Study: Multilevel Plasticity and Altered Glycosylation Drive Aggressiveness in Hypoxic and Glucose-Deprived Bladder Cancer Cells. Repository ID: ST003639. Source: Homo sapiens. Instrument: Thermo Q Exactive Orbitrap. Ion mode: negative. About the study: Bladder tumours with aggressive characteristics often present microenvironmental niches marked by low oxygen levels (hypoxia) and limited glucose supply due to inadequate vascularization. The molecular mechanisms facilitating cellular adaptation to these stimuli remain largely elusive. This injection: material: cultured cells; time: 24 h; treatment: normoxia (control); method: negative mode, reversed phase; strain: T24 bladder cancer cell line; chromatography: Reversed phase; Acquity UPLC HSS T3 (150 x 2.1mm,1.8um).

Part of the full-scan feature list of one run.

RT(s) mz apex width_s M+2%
627 367.245 1.9e5 5 -
627 530.419 1.3e5 5 -
627 134.902 1.1e5 14 -
627 401.292 8.0e4 5 -
627 307.995 7.5e4 57 -
627 134.852 7.4e4 8 -
627 535.907 5.1e4 34 -
627 499.949 5.0e4 32 -
629 348.975 4.6e4 126 -
630 241.218 4.4e5 7 -
631 299.198 1.0e5 113 -
631 183.004 6.6e4 35 -
633 139.006 5.5e5 20 -
633 285.244 1.4e5 9 -
633 506.292 1.0e5 5 -
633 443.278 6.8e4 135 -
633 533.910 4.1e4 31 -
634 112.952 7.5e4 13 -
634 268.006 5.4e4 31 -
635 299.260 9.2e4 5 -
638 401.292 1.7e5 5 -
638 125.899 5.8e4 16 -
639 516.403 2.8e5 5 -
639 146.016 5.2e4 23 -
639 145.963 5.1e4 23 -
641 551.331 2.5e5 5 -
643 744.567 8.2e4 11 -
643 306.253 5.1e4 5 -
645 761.556 6.1e5 11 10
645 734.538 2.2e5 11 32
645 128.996 9.7e4 16 -
645 176.817 4.1e4 32 -
646 544.435 3.5e5 4 -
649 579.343 3.8e5 7 -
651 350.127 1.6e5 8 -
651 132.031 1.5e5 327 -
651 506.292 8.0e4 8 -
651 133.015 7.9e4 11 -
651 133.051 6.9e4 115 -
653 146.959 5.9e4 19 -
653 160.973 4.4e4 60 -
654 227.974 2.1e5 77 -
654 242.177 2.0e5 5 -
654 125.899 8.8e4 21 -
655 142.923 5.7e5 27 -
655 305.250 1.9e5 7 -
657 146.019 1.5e5 15 -
657 146.974 7.1e4 33 -
657 118.022 6.5e4 28 -
657 699.500 4.0e4 40 -
658 331.265 4.5e5 5 -
658 133.015 5.6e4 7 -
658 118.011 5.0e4 36 -
659 112.978 1.5e5 25 -
659 112.988 1.4e5 57 -
659 112.989 1.3e5 65 -
659 134.885 1.3e5 11 -
659 98.615 1.1e5 12 -
659 112.952 9.0e4 36 -
659 146.955 8.7e4 39 -
659 362.195 6.3e4 90 -
659 98.613 5.9e4 12 -
659 98.726 5.0e4 7 -
659 125.935 4.6e4 17 -
659 158.871 4.6e4 39 -
659 153.022 4.1e4 21 -
661 162.913 2.8e5 40 -
661 235.989 2.3e5 71 -
661 243.900 1.8e5 58 -
661 340.212 1.4e5 7 -
661 351.222 1.3e5 5 -
661 134.899 1.1e5 26 -
661 145.995 1.1e5 43 -
661 134.852 8.2e4 25 -
661 163.911 7.2e4 45 -
661 245.895 7.2e4 61 -
661 439.230 6.2e4 7 -
661 159.978 5.6e4 54 -
661 146.917 5.3e4 38 -
661 171.066 4.2e4 24 -
662 301.239 2.1e5 8 -
662 194.856 1.7e5 54 -
662 146.970 5.7e4 32 -
662 141.917 5.3e4 32 -
662 145.051 5.0e4 39 -
662 93.020 4.8e4 73 -
662 279.164 4.7e4 14 -
662 170.996 4.2e4 56 -
662 118.932 4.1e4 46 -
663 136.996 9.4e4 349 -
663 202.952 4.7e4 60 -
665 113.017 1.0e5 44 -
666 485.284 4.2e4 17 -
667 146.987 4.5e4 27 -
669 112.992 1.4e5 16 -
669 134.903 1.4e5 17 -
669 598.519 1.1e5 21 -
669 118.011 6.2e4 11 -
669 178.815 5.8e4 64 -
669 237.081 4.5e4 9 -
669 187.025 4.2e4 13 -
669 189.041 4.1e4 12 -
670 299.260 4.3e5 13 -
670 209.013 4.0e5 75 -
670 162.939 2.9e5 63 -
670 362.256 2.3e5 8 -
670 562.361 1.9e5 5 -
670 159.042 1.9e5 343 -
670 112.979 1.4e5 8 -
670 146.002 9.7e4 11 -
670 253.076 8.3e4 76 -
670 164.986 6.8e4 53 -
670 150.042 5.6e4 59 -
670 335.237 5.2e4 7 -
670 239.024 4.9e4 38 -
670 181.017 4.5e4 8 -
671 327.255 6.4e5 5 -
671 563.506 6.4e5 5 -
671 317.226 6.3e5 5 -
671 84.950 3.3e5 62 -
671 129.991 2.2e5 39 -
671 151.026 2.1e5 398 -
671 319.223 1.9e5 5 -
671 366.227 1.6e5 8 -
671 196.853 1.4e5 49 -
671 138.889 1.3e5 91 -
671 465.246 1.3e5 8 -
671 377.238 9.8e4 8 -
671 124.983 9.5e4 32 -
671 156.980 8.3e4 69 -
671 147.962 7.4e4 66 -
671 321.221 6.8e4 21 -
671 162.903 6.4e4 38 -
671 161.058 6.4e4 99 -
671 151.006 6.0e4 75 -
671 198.851 5.9e4 32 -
671 122.035 5.7e4 57 -
671 237.044 5.4e4 24 -
671 235.065 5.3e4 65 -
671 308.160 5.1e4 56 -
671 200.056 4.8e4 18 -
673 167.931 5.9e5 54 -
673 115.003 3.5e5 86 -
673 169.928 2.1e5 50 -
673 194.997 1.7e5 47 -
673 248.968 1.2e5 22 -
673 262.010 8.4e4 97 -
673 225.008 4.8e4 55 -
673 112.014 4.6e4 49 -
674 136.974 5.0e4 49 -
675 185.058 4.3e4 77 -
675 150.030 4.1e4 30 -
677 112.980 1.1e5 37 -
677 141.917 6.8e4 25 -
677 141.928 4.4e4 44 -
678 393.279 3.1e5 5 -
678 403.308 2.6e5 5 -
678 112.978 1.6e5 25 -
678 297.986 5.8e4 13 -
679 125.899 9.6e4 29 -
679 153.022 4.8e4 25 -
680 147.031 1.3e5 296 -
680 125.923 5.5e4 41 -
682 112.981 1.3e5 25 -
682 107.955 8.9e4 60 -
682 167.001 7.1e4 63 -
682 699.499 6.0e4 30 -
682 305.071 5.6e4 49 -
683 226.998 5.0e5 55 -
683 307.265 3.1e5 7 -
683 129.019 2.4e5 109 -
683 146.020 2.2e5 10 -
683 112.991 1.6e5 20 -
683 165.906 1.3e5 71 -
683 275.170 1.1e5 8 -
683 146.975 8.9e4 12 -
683 125.934 8.4e4 42 -
683 197.012 6.3e4 34 -
683 152.002 6.0e4 67 -
683 726.518 5.4e4 24 -
683 152.986 4.9e4 56 -
683 158.871 4.5e4 14 -
683 175.037 4.2e4 18 -
684 124.014 2.0e5 282 -
684 184.037 1.5e5 91 -
684 118.021 1.2e5 35 -
684 118.011 9.9e4 7 -
684 174.042 8.5e4 324 -
684 146.959 7.8e4 34 -
684 146.960 5.3e4 13 -
686 269.249 1.9e5 9 -
686 112.981 8.5e4 11 -
686 194.989 7.2e4 69 -
686 178.977 6.5e4 69 -
686 218.986 5.5e4 71 -
686 830.593 4.3e4 18 -
687 84.990 2.1e5 70 -
687 137.966 8.7e4 74 -
687 146.971 6.0e4 56 -
687 226.825 4.1e4 9 -
